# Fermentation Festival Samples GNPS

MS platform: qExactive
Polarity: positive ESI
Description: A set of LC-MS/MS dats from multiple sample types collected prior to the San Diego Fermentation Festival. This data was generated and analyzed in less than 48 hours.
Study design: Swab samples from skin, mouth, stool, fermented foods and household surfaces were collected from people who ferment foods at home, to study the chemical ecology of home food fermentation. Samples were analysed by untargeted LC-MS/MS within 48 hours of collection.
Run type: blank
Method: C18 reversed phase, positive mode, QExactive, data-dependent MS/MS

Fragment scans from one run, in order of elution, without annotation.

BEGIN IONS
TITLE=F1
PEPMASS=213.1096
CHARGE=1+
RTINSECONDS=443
115.136 6
145.042 7
213.111 100
END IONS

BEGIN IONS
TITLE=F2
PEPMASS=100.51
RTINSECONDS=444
100.076 100
100.112 8
100.957 1
END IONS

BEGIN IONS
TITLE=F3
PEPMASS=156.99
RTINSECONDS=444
115.964 100
133.975 16
END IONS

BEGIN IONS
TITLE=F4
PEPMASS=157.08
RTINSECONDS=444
115.964 100
133.975 21
157.083 67
END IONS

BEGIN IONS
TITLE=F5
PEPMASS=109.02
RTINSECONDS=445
109.065 18
109.076 100
109.101 35
END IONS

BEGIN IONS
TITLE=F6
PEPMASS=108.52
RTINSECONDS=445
106.353 100
END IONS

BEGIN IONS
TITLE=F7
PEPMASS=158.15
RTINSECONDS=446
102.092 22
103.937 1
113.854 2
115.964 2
127.169 2
133.891 2
158.154 100
END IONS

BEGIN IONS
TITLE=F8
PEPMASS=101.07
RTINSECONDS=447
100.957 4
101.061 26
101.071 100
101.079 44
101.116 3
END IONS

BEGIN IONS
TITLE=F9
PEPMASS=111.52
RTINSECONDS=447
100.014 20
100.957 100
102.957 65
104.952 82
106.015 18
107.013 19
END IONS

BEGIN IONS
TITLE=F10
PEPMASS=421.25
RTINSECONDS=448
335.166 13
337.182 28
339.197 20
355.192 24
357.208 100
375.219 45
END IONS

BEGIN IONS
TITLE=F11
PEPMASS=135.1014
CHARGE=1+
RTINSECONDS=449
105.070 8
107.049 10
107.086 100
END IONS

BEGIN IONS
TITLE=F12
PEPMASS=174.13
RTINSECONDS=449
118.065 9
132.081 13
134.096 4
146.096 60
174.127 100
END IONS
